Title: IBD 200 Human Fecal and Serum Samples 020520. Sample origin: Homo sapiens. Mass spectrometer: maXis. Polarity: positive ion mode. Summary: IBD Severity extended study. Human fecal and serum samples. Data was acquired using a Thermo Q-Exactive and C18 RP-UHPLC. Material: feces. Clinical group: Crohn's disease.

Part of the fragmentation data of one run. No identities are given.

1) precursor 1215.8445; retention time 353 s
[357.2803,7], [415.2802,5], [437.2662,9], [821.5230,37], [822.5299,30], [823.5388,100], [824.5415,56], [825.5402,26], [827.5446,28], [828.5416,11], [829.5485,16], [841.5610,5], [1213.8099,7], [1215.8336,21]

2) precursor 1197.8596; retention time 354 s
[413.2676,13], [414.2680,3], [415.2821,100], [416.2856,29], [417.2871,4], [805.5557,21], [806.5610,13], [807.5658,12], [808.5695,6]

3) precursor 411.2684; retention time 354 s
[149.1313,7], [161.1323,11], [175.1471,7], [195.0991,8], [261.1819,10], [337.2534,8], [339.2745,12], [355.2623,9], [356.2621,8], [357.2802,100], [358.2838,18], [373.2690,8], [395.2283,8], [409.2197,7]

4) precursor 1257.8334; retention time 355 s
[415.2867,9], [471.2243,88], [472.2235,20], [473.2375,100], [474.2409,31], [475.2415,22], [827.5366,5], [829.5502,4], [862.5101,7], [863.5156,13], [864.5305,7], [865.5311,17], [866.5462,6], [867.5270,7]

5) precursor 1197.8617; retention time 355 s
[413.2089,4], [413.2675,100], [414.2706,33], [415.2825,59], [416.2852,18], [417.2922,4], [431.2808,3], [803.5414,39], [804.5452,29], [805.5590,37], [806.5571,17], [807.5620,15], [808.5588,4], [809.5668,4]

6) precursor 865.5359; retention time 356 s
[413.2647,18], [435.2498,48], [436.2534,20], [437.2627,7], [471.2249,100], [472.2275,37], [473.2237,59], [473.3192,5], [474.2285,10], [475.2206,7], [821.5207,6], [822.5287,7], [823.5342,8], [826.5349,5]

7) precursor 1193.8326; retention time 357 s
[413.2664,100], [414.2699,27], [415.2741,5], [803.5432,96], [804.5463,49], [805.5515,14]

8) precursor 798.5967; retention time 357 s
[355.2619,4], [373.2734,10], [391.2845,20], [392.2878,6], [413.2664,100], [414.2705,9], [605.3965,6], [605.8967,5]

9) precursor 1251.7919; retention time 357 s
[471.2254,100], [472.2282,24], [473.2244,29], [474.2268,6], [803.5451,6], [804.5459,5], [825.5270,25], [826.5259,12], [827.5298,3], [861.5035,44], [862.5064,24], [863.5032,19], [864.5031,8]

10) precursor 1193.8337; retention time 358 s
[413.2665,100], [414.2704,27], [415.2761,3], [803.5421,89], [804.5458,48], [805.5480,14]

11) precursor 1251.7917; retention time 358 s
[471.2252,100], [472.2315,24], [473.2223,34], [474.2246,8], [803.5427,7], [804.5479,7], [805.5437,4], [825.5245,29], [826.5304,12], [827.5350,6], [861.5041,53], [862.5054,33], [863.5064,28], [864.4968,10]

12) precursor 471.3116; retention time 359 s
[80.9491,8], [153.0556,4], [181.0846,4], [223.0972,8], [411.2185,6], [413.2615,17], [414.2634,5], [429.2304,4], [430.2468,4], [435.2476,88], [436.2488,26], [437.2614,13], [447.2403,9], [471.3066,100]

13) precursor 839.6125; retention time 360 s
[123.0395,9], [188.0989,6], [309.2604,15], [337.2520,9], [355.2657,41], [357.2842,16], [373.2755,100], [374.2775,19], [391.2827,58], [392.2862,42], [395.2980,22], [413.3038,21], [414.3062,10], [431.3153,17]

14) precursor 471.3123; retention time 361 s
[80.9479,9], [82.9450,7], [109.1031,4], [411.2217,8], [413.2625,25], [414.2694,4], [432.2428,4], [435.2476,86], [436.2534,17], [437.2687,4], [447.2457,7], [469.3414,6], [471.3086,100]

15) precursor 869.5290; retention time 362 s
[392.2844,7], [411.2523,36], [412.2532,11], [413.2653,100], [414.2696,12], [415.2798,10]

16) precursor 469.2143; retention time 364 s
[80.9481,11], [209.0758,6], [223.0947,5], [255.2124,6], [325.2534,6], [395.2923,6], [411.2463,23], [413.2664,8], [427.2162,18], [433.2331,100], [434.2340,22], [435.2484,21], [436.2511,6], [445.2254,18]

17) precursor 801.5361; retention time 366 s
[137.0572,3], [411.2514,100], [412.2518,24], [413.2627,38], [414.2723,7], [437.2061,3], [438.1917,3]

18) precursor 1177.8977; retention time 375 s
[357.2795,64], [358.2825,16], [375.2900,31], [376.2931,8], [393.3006,6], [767.5833,10], [768.5861,5], [785.5935,100], [786.5970,53], [787.6008,15]

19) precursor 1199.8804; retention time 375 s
[415.2823,83], [416.2857,21], [417.2888,4], [433.2936,6], [807.5756,100], [808.5792,54], [809.5821,15]

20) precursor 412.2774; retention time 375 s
[135.1176,4], [149.1326,5], [163.1483,6], [175.1492,4], [181.1230,4], [189.1656,4], [195.1375,5], [215.1801,7], [221.1536,6], [247.1698,5], [275.2007,5], [339.2673,6], [357.2793,100], [358.2833,20]

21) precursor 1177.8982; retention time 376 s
[357.2794,91], [358.2828,23], [359.2861,3], [375.2899,44], [376.2932,12], [393.3009,7], [767.5829,13], [768.5867,6], [785.5937,100], [786.5969,56], [787.6006,16]

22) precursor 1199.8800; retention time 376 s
[415.2826,71], [416.2861,17], [433.2930,5], [807.5757,100], [808.5790,52], [809.5826,14]

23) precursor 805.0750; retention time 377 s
[357.2786,4], [415.2824,100], [416.2859,20], [433.2925,7], [608.4203,8], [608.9219,6]

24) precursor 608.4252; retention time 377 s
[339.2654,4], [357.2797,100], [358.2823,27], [359.2871,3], [403.2670,8], [412.2729,8], [412.7787,6], [421.2780,5], [431.2457,7], [449.2608,9], [608.4229,8]

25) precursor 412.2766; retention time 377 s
[135.1177,6], [161.1327,5], [163.1466,5], [175.1484,4], [195.1378,4], [215.1798,4], [221.1533,5], [243.2114,6], [247.1702,6], [261.1905,5], [275.2019,6], [339.2704,8], [357.2786,100], [358.2839,26]

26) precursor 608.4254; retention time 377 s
[339.2702,5], [357.2788,100], [358.2825,30], [359.2847,4], [394.2636,3], [403.2698,7], [412.2744,8], [412.7763,7], [421.2726,3], [431.2456,9], [432.2492,4], [449.2589,10], [599.4172,4], [608.4183,9]

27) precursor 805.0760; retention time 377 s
[415.2821,100], [416.2858,21], [433.2925,7], [608.4199,8], [608.9208,6]

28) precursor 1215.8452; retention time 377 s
[431.2556,7], [823.5391,100], [824.5438,52], [825.5455,16], [829.5547,11]

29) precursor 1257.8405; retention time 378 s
[473.2404,100], [473.3231,6], [474.2442,27], [475.2386,36], [476.2441,9], [829.5593,4], [865.5328,36], [866.5361,19], [867.5320,15], [868.5303,6]

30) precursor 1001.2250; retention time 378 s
[607.3016,3], [607.4067,9], [607.9113,11], [608.4178,100], [608.9211,54], [609.4204,38], [609.9247,11], [610.4245,6], [804.5615,7], [805.0901,5], [805.5776,4], [823.5479,4]
